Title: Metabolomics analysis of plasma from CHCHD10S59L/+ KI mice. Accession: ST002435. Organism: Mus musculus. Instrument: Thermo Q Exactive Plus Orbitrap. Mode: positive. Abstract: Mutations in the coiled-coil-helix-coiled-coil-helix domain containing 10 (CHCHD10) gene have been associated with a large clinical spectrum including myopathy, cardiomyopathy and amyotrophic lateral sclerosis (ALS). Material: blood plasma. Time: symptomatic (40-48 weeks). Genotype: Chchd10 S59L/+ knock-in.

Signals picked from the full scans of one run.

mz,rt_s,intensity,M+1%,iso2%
72.082,8,3.4e5,-,-
73.029,15,2.1e5,-,-
73.029,17,2.0e5,-,-
144.983,17,3.7e5,-,-
72.082,19,2.9e5,-,-
124.087,20,5.8e5,-,-
120.102,20,4.0e5,-,-
73.029,21,2.0e5,-,-
73.029,23,2.3e5,-,-
120.102,24,3.7e5,-,-
73.029,24,2.1e5,-,-
73.029,26,2.0e5,-,-
73.029,28,2.1e5,-,-
149.024,29,3.6e5,-,-
104.071,31,3.1e5,-,-
73.029,31,2.1e5,-,-
102.128,32,3.6e5,-,-
75.101,32,4.7e5,-,-
73.029,32,2.0e5,-,-
139.123,33,1.1e6,-,-
72.082,35,3.7e5,-,-
114.067,36,2.8e5,-,-
73.029,39,2.3e5,-,-
73.029,40,2.0e5,-,-
112.076,42,5.8e5,-,-
73.029,42,2.0e5,-,-
104.071,44,3.2e5,-,-
108.081,44,2.3e5,-,-
114.067,46,3.4e5,-,-
151.097,47,3.5e5,8,-
120.102,48,3.9e5,-,-
104.071,48,3.1e5,-,-
130.159,50,4.7e5,-,-
72.082,50,3.0e5,-,-
112.076,51,6.0e5,-,-
73.029,51,2.2e5,-,-
124.087,51,5.1e5,-,-
123.100,51,3.9e5,-,-
72.082,53,2.8e5,-,-
102.092,54,3.8e5,-,-
104.071,55,3.0e5,-,-
73.029,55,2.3e5,-,-
132.066,56,3.3e5,-,-
59.061,56,1.8e5,-,-
102.056,57,2.3e5,-,-
668.077,58,3.5e5,47,-
738.154,58,3.4e5,44,-
808.234,58,3.3e5,64,18
737.146,58,2.9e5,-,-
736.139,58,2.3e5,-,-
73.029,58,2.1e5,-,-
347.296,59,4.6e5,26,-
666.061,59,2.7e5,53,-
104.071,59,2.8e5,-,-
72.082,59,2.6e5,-,-
124.087,60,5.0e5,-,-
257.081,61,3.1e5,18,-
104.071,61,3.1e5,-,-
281.117,62,3.1e5,-,-
255.066,62,2.9e5,14,-
108.081,62,2.2e5,-,-
413.176,62,2.0e5,19,-
285.077,62,1.9e5,-,-
265.122,63,3.6e5,14,-
243.102,63,2.5e5,13,-
235.093,63,5.3e5,9,-
265.098,63,3.6e5,20,-
247.087,63,2.6e5,16,-
133.053,64,6.1e5,-,-
110.061,65,1.0e6,7,-
818.689,65,1.9e5,52,-
820.705,65,1.9e5,63,-
190.017,66,4.5e5,-,-
794.594,66,2.0e5,-,-
846.758,66,4.9e5,53,-
364.343,66,4.2e5,24,-
820.668,66,2.2e5,62,-
844.742,66,2.0e5,56,-
766.658,66,1.4e6,49,15
792.674,66,1.1e6,47,-
796.611,66,4.5e5,61,-
788.643,66,4.1e5,60,-
792.580,66,3.1e5,47,-
738.629,66,2.9e5,-,-
444.300,66,2.5e5,-,-
752.642,66,2.0e5,51,-
764.643,66,1.1e6,54,-
766.564,66,1.0e6,49,-
293.212,66,1.0e6,-,-
790.658,66,7.2e5,61,-
723.522,66,5.4e5,51,-
603.536,66,4.7e5,53,-
639.577,66,4.1e5,-,-
848.773,66,4.0e5,56,-
577.521,66,3.8e5,44,-
751.553,66,3.7e5,44,-
796.668,66,3.5e5,38,-
696.596,66,3.4e5,62,-
347.316,66,2.8e5,-,-
762.630,66,2.5e5,48,-
794.652,66,2.5e5,64,-
822.683,66,2.2e5,67,-
795.692,66,1.9e5,-,-
658.543,67,1.5e6,41,-
682.543,67,1.3e6,52,-
660.558,67,1.2e6,45,-
812.549,67,8.4e5,49,20
788.549,67,7.9e5,54,28
601.520,67,6.8e5,43,-
698.611,67,6.8e5,43,-
662.573,67,6.7e5,-,-
416.269,67,5.1e5,-,-
663.575,67,4.9e5,35,-
599.505,67,3.4e5,-,-
747.522,67,3.2e5,51,-
612.559,67,2.9e5,-,-
687.576,67,2.7e5,-,-
592.511,67,2.7e5,-,-
776.234,67,2.6e5,79,84
749.537,67,2.5e5,47,-
820.741,67,2.3e5,51,-
708.514,67,2.1e5,-,-
547.529,67,2.0e5,-,-
778.658,67,1.9e5,55,-
336.312,67,8.9e5,19,-
337.274,67,5.9e5,25,-
617.516,67,2.8e5,57,-
568.511,67,2.2e5,-,-
610.542,67,9.0e5,39,-
638.574,67,8.8e5,-,-
544.510,67,6.4e5,40,-
575.505,67,5.4e5,39,-
546.526,67,3.4e5,-,-
656.528,67,2.7e5,-,-
610.186,67,2.6e5,62,-
724.574,67,2.3e5,-,-
294.215,67,2.2e5,-,-
641.516,67,1.9e5,-,-
548.542,67,1.9e5,-,-
367.337,67,1.6e6,31,-
632.397,67,1.5e6,49,10
666.370,67,1.1e6,42,-
319.285,67,9.5e5,17,-
339.290,67,7.6e5,-,-
558.490,67,7.5e5,35,-
576.468,67,6.8e5,29,-
371.186,67,6.3e5,-,-
647.460,67,5.5e5,46,-
588.500,67,5.0e5,-,-
680.483,67,4.8e5,61,-
313.274,67,4.2e5,-,-
632.527,67,4.0e5,47,-
628.196,67,4.0e5,57,36
653.284,67,3.8e5,-,-
608.526,67,3.3e5,57,-
702.215,67,3.3e5,-,-
703.216,67,3.1e5,52,-
660.428,67,3.1e5,60,-
746.559,67,3.0e5,-,-
590.482,67,2.7e5,-,-
128.062,67,2.7e5,-,-
700.574,67,2.2e5,-,-
677.553,67,2.0e5,-,-
649.395,67,1.8e5,-,-
682.365,68,1.3e6,44,9
722.558,68,3.3e5,-,-
554.178,68,2.6e5,47,-
738.600,68,1.9e5,-,-
223.052,68,1.8e5,-,-
371.102,68,6.8e5,29,-
223.064,68,3.6e5,-,-
536.167,68,3.4e5,-,-
585.432,68,2.5e5,-,-
257.227,68,1.9e5,-,-
670.311,68,6.4e5,36,-
351.217,68,3.8e5,-,-
333.207,68,3.5e5,-,-
572.396,68,2.6e5,-,-
355.070,68,2.2e5,-,-
315.196,68,2.1e5,-,-
686.524,68,1.9e5,-,-
372.190,68,1.9e5,-,-
431.380,69,4.7e5,-,-
648.391,69,4.5e5,-,-
620.493,69,4.0e5,-,-
337.025,69,2.8e5,-,-
528.427,69,4.4e5,-,-
144.983,69,2.9e5,-,-
408.369,69,7.9e5,29,-
606.477,69,5.2e5,-,-
512.338,69,3.5e5,-,-
391.343,69,3.2e5,-,-
526.410,69,2.0e5,-,-
628.605,69,1.9e5,-,-
747.562,69,1.9e5,-,-
363.311,69,1.5e6,21,-
391.285,69,1.4e6,30,-
445.368,69,9.0e5,33,-
488.326,69,6.5e5,-,-
231.160,69,6.4e5,-,-
583.386,69,4.8e5,46,-
465.250,69,4.5e5,-,-
293.176,69,2.5e5,-,-
385.293,69,2.3e5,-,-
506.244,69,1.9e5,-,-
754.600,69,1.8e5,-,-
544.364,70,1.6e6,35,-
379.249,70,9.8e5,-,-
329.160,70,6.0e5,-,-
706.565,70,4.3e5,-,-
531.408,70,4.2e5,-,-
635.200,70,3.4e5,-,-
544.327,70,3.4e5,-,-
592.461,70,3.2e5,-,-
543.344,70,7.8e5,-,-
85.065,70,7.4e5,-,-
571.202,70,5.5e5,-,-
307.191,70,4.9e5,-,-
172.116,70,3.5e5,-,-
455.281,70,3.2e5,-,-
291.217,70,3.1e5,-,-
361.223,70,2.8e5,-,-
259.170,70,2.8e5,-,-
405.192,70,2.0e5,-,-
483.276,70,9.4e5,-,-
357.170,70,7.5e5,-,-
436.283,70,7.1e5,-,-
207.123,70,6.7e5,-,-
462.301,70,5.5e5,-,-
129.070,70,5.4e5,-,-
484.280,70,5.1e5,-,-
385.348,70,5.0e5,-,-
463.379,70,4.9e5,-,-
648.631,70,4.5e5,-,-
465.359,70,4.3e5,-,-
489.218,70,4.3e5,-,-
464.315,70,3.8e5,-,-
646.616,70,3.7e5,-,-
441.322,70,3.7e5,-,-
317.176,70,3.6e5,-,-
411.229,70,3.1e5,-,-
273.185,70,2.9e5,-,-
388.224,70,2.7e5,-,-
415.358,70,2.6e5,-,-
499.307,70,2.5e5,-,-
167.107,70,2.5e5,-,-
590.391,70,2.5e5,-,-
395.244,70,2.0e5,-,-
452.395,70,1.5e6,31,-
333.170,70,1.3e6,24,-
187.097,70,1.1e6,-,-
223.170,70,1.1e6,-,-
141.091,70,9.5e5,-,-
247.133,70,8.9e5,-,-
538.521,70,8.7e5,-,-
520.511,70,8.7e5,-,-
165.091,70,8.4e5,-,-
399.327,70,8.2e5,-,-
447.349,70,7.9e5,-,-
485.010,70,7.5e5,-,-
159.117,70,6.4e5,-,-
395.222,70,6.4e5,-,-
445.332,70,6.2e5,-,-
301.181,70,6.1e5,-,-
460.283,70,5.5e5,-,-
431.353,70,5.1e5,-,-
99.045,70,5.0e5,-,-
463.342,70,4.9e5,-,-
558.382,70,4.7e5,-,-
251.201,70,4.7e5,-,-
472.986,70,4.7e5,-,-
281.248,70,4.7e5,-,-
321.207,70,4.5e5,-,-
97.029,70,4.5e5,-,-
107.050,70,4.4e5,-,-
485.564,70,4.2e5,-,-
502.021,70,3.8e5,-,-
296.259,70,3.6e5,-,-
261.222,70,3.5e5,-,-
604.407,70,3.4e5,-,-
215.092,70,3.3e5,-,-
187.148,70,3.3e5,-,-
103.039,70,3.2e5,-,-
389.269,70,3.1e5,-,-
536.506,70,3.0e5,-,-
365.197,70,3.0e5,-,-
251.128,70,3.0e5,-,-
233.154,70,2.9e5,-,-
433.155,70,2.8e5,-,-
143.086,70,2.8e5,-,-
215.085,70,2.5e5,-,-
161.096,70,2.3e5,-,-
221.154,71,1.5e6,-,-
169.086,71,1.4e6,-,-
104.063,71,1.4e6,-,-
109.065,71,1.2e6,-,-
103.055,71,1.1e6,-,-
297.243,71,1.1e6,-,-
115.055,71,1.0e6,-,-
187.112,71,8.3e5,-,-
285.222,71,7.7e5,-,-
383.368,71,7.1e5,-,-
85.029,71,6.2e5,-,-
280.236,71,6.2e5,-,-
329.248,71,5.9e5,-,-
151.076,71,5.8e5,-,-
69.034,71,5.3e5,-,-
281.191,71,4.6e5,-,-
682.566,71,4.4e5,-,-
518.312,71,4.4e5,-,-
499.270,71,4.3e5,-,-
410.245,71,4.3e5,-,-
299.259,71,4.2e5,-,-
201.128,71,3.9e5,-,-
185.081,71,3.7e5,-,-
183.138,71,3.4e5,-,-
243.211,71,3.4e5,-,-
193.123,71,3.0e5,-,-
185.133,71,2.8e5,-,-
480.370,71,2.7e5,-,-
500.303,71,2.5e5,-,-
139.988,71,2.2e5,-,-
375.181,71,2.1e5,-,-
307.227,71,1.3e6,-,-
501.286,71,1.3e6,-,-
305.248,71,7.3e5,-,-
266.249,71,5.9e5,-,-
201.164,71,4.7e5,-,-
163.076,71,4.4e5,-,-
343.227,71,4.3e5,-,-
205.159,71,4.3e5,-,-
99.081,71,3.9e5,-,-
217.159,71,3.8e5,-,-
311.223,71,3.8e5,-,-
339.254,71,3.5e5,-,-
547.162,71,3.3e5,-,-
407.337,71,3.3e5,-,-
190.123,71,3.1e5,-,-
157.101,71,2.7e5,-,-
708.579,71,2.7e5,-,-
331.264,71,2.2e5,-,-
325.238,71,1.5e6,29,53
117.070,71,1.4e6,-,-
349.275,71,1.1e6,-,-
129.091,71,8.5e5,-,-
321.243,71,7.7e5,-,-
301.217,71,7.7e5,-,-
364.249,71,7.1e5,-,-
116.053,71,6.4e5,-,-
394.405,71,4.6e5,-,-
415.321,71,4.5e5,-,-
367.285,71,4.5e5,-,-
485.580,71,4.4e5,-,-
637.496,71,4.1e5,-,-
217.123,71,4.1e5,-,-
449.363,71,3.9e5,-,-
95.050,71,3.6e5,-,-
452.338,71,2.9e5,-,-
235.170,71,2.2e5,-,-
175.112,71,2.2e5,-,-
131.086,71,1.3e6,-,-
256.228,71,1.0e6,-,-
675.679,71,1.0e6,45,-
254.212,71,9.2e5,-,-
213.149,71,7.2e5,-,-
229.123,71,4.9e5,-,-
81.034,71,2.8e5,-,-
263.201,72,1.3e6,-,-
214.180,72,1.2e6,-,-
67.055,72,1.0e6,-,-
382.405,72,9.1e5,-,-
353.223,72,8.5e5,-,-
71.086,72,6.5e5,-,-
509.505,72,5.4e5,-,-
72.045,72,5.2e5,-,-
313.238,72,4.9e5,-,-
207.138,72,3.2e5,-,-
272.223,72,8.1e5,-,-
145.101,72,4.7e5,-,-
401.343,72,1.4e6,-,-
326.342,72,1.3e6,-,-
293.285,72,7.8e5,-,-
593.598,73,1.6e6,-,-
282.653,73,1.2e6,-,-
369.183,73,1.1e6,-,-
334.312,73,9.7e5,-,-
368.317,73,1.6e6,-,-
191.180,73,1.4e6,-,-
227.165,73,9.8e5,-,-
69.069,73,1.3e6,-,-
79.055,73,1.1e6,-,-
111.117,73,9.2e5,-,-
281.666,73,8.9e5,-,-
205.195,74,1.4e6,-,-
238.217,74,1.3e6,-,-
355.285,74,1.2e6,-,-
209.191,74,1.2e6,-,-
617.600,74,9.7e5,-,-
511.521,74,1.6e6,-,-
154.123,74,1.3e6,-,-
